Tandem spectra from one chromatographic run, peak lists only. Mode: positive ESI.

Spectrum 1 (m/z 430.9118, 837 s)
mass_to_charge: [80.948, 90.976, 107.968, 113.063, 158.962, 193.154, 200.978, 226.274, 226.950, 308.951, 352.817, 428.305, 429.243, 429.314]
i: [66, 177, 61, 66, 101, 55, 66, 55, 999, 53, 55, 126, 55, 55]

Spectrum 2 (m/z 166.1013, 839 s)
mass_to_charge: [80.949, 83.062, 109.059, 109.078, 116.971, 118.959, 122.062, 124.087, 125.079, 135.977, 142.026, 148.087, 151.045, 166.100]
i: [132, 47, 75, 37, 35, 53, 41, 240, 146, 47, 61, 110, 49, 999]

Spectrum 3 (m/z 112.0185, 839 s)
mass_to_charge: [79.001, 79.996, 85.041, 88.004, 89.003, 90.003, 97.011, 97.069, 98.008, 102.014, 106.017, 107.011, 109.019, 110.016]
i: [154, 145, 127, 722, 132, 114, 999, 123, 813, 118, 618, 100, 245, 277]

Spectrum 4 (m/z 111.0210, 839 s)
mass_to_charge: [88.006, 89.006, 97.011, 101.014, 102.955, 106.015, 107.013, 109.019, 111.021]
i: [575, 115, 999, 136, 58, 620, 477, 468, 127]

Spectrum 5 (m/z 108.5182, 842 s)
mass_to_charge: [88.004, 106.014]
i: [999, 764]

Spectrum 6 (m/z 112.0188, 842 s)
mass_to_charge: [83.060, 88.005, 89.004, 97.010, 97.968, 98.009, 98.036, 101.013, 106.017, 107.004, 109.021, 110.016]
i: [109, 676, 432, 999, 71, 361, 130, 101, 239, 181, 256, 113]

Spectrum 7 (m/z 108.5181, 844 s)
mass_to_charge: [80.939]
i: [999]

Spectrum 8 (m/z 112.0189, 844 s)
mass_to_charge: [78.997, 88.004, 89.002, 94.026, 96.983, 97.009, 98.006, 100.012, 102.855, 106.015, 107.012, 109.021, 110.017, 112.019]
i: [189, 874, 250, 138, 185, 999, 822, 194, 146, 478, 138, 590, 69, 121]

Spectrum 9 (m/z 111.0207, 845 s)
mass_to_charge: [88.005, 97.010, 98.011, 100.012, 101.015, 102.953, 103.015, 106.016, 107.013, 109.018, 111.018]
i: [175, 999, 113, 161, 99, 67, 110, 177, 137, 150, 89]

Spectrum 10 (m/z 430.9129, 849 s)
mass_to_charge: [80.948, 90.974, 158.962, 159.019, 197.000, 216.922, 226.950, 250.949, 294.946, 404.830, 428.334, 428.358, 429.316, 429.364]
i: [96, 573, 486, 128, 124, 96, 999, 124, 156, 110, 183, 170, 115, 170]

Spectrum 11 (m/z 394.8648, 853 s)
mass_to_charge: [90.977, 107.967, 139.082, 151.087, 158.965, 172.980, 184.887, 213.116, 226.951, 282.848, 296.000, 352.972, 393.211, 393.300]
i: [895, 186, 85, 100, 601, 149, 134, 100, 999, 100, 115, 89, 145, 349]

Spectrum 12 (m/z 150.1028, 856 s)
mass_to_charge: [80.949, 123.093, 124.085, 125.069, 150.100]
i: [230, 46, 158, 59, 999]

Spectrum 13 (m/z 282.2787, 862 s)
mass_to_charge: [80.948, 83.086, 85.103, 114.091, 125.130, 186.099, 227.053, 231.907, 233.891, 240.260, 251.908, 252.917, 264.992, 282.277]
i: [196, 90, 106, 90, 102, 135, 118, 196, 126, 261, 98, 114, 135, 999]

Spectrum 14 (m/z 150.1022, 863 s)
mass_to_charge: [80.953, 82.948, 108.057, 109.076, 124.086, 133.074, 135.055, 135.078]
i: [369, 646, 430, 999, 338, 415, 261, 277]

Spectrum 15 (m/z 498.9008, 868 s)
mass_to_charge: [90.976, 158.964, 184.891, 226.953, 228.950, 243.945, 258.891, 294.939, 302.172, 362.922, 428.960, 430.909, 456.854, 496.533]
i: [206, 445, 134, 999, 59, 68, 62, 185, 91, 221, 59, 64, 62, 83]

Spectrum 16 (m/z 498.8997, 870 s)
mass_to_charge: [90.978, 158.966, 176.993, 204.986, 206.896, 226.951, 227.951, 294.932, 324.962, 362.925, 362.958, 413.124, 430.916, 497.234]
i: [220, 292, 53, 77, 68, 999, 55, 99, 57, 275, 72, 57, 107, 66]

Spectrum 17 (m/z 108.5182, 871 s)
mass_to_charge: [92.046, 100.014]
i: [845, 999]

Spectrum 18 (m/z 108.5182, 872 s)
mass_to_charge: [86.028, 89.169, 99.514]
i: [999, 685, 657]

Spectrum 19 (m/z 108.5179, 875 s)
mass_to_charge: [108.081, 108.907]
i: [999, 163]

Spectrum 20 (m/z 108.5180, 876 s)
mass_to_charge: [93.043, 99.225, 108.518]
i: [528, 471, 999]

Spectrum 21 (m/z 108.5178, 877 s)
mass_to_charge: [88.007, 95.510, 98.016, 99.514, 108.517]
i: [446, 461, 507, 353, 999]

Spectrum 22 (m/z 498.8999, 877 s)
mass_to_charge: [90.978, 158.967, 211.108, 216.925, 226.909, 226.951, 280.885, 290.780, 362.926, 430.834, 430.922, 432.847, 447.119, 451.855]
i: [135, 170, 62, 84, 65, 999, 62, 65, 167, 67, 62, 73, 62, 67]

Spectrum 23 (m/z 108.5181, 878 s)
mass_to_charge: [96.010, 98.015, 101.951, 106.017]
i: [414, 999, 442, 856]

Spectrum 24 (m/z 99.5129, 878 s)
mass_to_charge: [78.998, 83.998, 88.006, 88.081, 93.002, 96.009, 96.887, 96.985, 97.010, 97.055, 98.007]
i: [187, 53, 286, 51, 45, 50, 63, 45, 999, 48, 345]

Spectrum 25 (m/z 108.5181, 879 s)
mass_to_charge: [86.007, 87.005, 88.008, 95.013, 96.010, 97.011, 97.953, 98.013, 105.017, 106.015, 107.018]
i: [80, 179, 55, 88, 297, 181, 45, 999, 48, 188, 115]

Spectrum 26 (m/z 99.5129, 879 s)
mass_to_charge: [87.005, 88.004, 89.001, 96.008, 97.010, 98.008]
i: [70, 294, 71, 70, 999, 156]

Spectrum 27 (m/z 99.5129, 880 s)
mass_to_charge: [87.005, 88.005, 96.010, 97.010, 98.008]
i: [125, 496, 91, 999, 291]

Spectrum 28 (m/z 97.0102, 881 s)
mass_to_charge: [87.005, 88.007, 94.015, 97.013]
i: [999, 67, 324, 170]

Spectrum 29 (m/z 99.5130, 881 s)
mass_to_charge: [78.999, 87.004, 88.005, 88.025, 89.003, 91.928, 96.009, 97.010, 97.028, 98.010]
i: [60, 220, 319, 133, 78, 55, 485, 999, 139, 92]

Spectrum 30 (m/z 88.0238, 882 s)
mass_to_charge: [78.002, 86.005]
i: [821, 999]

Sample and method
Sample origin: Citrus sinensis
Instrument: maXis 4G
Study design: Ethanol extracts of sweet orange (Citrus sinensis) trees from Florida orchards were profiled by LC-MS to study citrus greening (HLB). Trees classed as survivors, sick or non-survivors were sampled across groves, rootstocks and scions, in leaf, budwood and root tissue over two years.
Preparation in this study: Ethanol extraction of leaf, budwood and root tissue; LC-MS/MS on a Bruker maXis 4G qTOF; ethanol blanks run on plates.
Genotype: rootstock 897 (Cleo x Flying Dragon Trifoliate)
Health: Non-Survivor
Material: Leaf
Extract: ethanol
Disease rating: 1
Strain: Ruby Red scion
Setting: orchard grove
Study: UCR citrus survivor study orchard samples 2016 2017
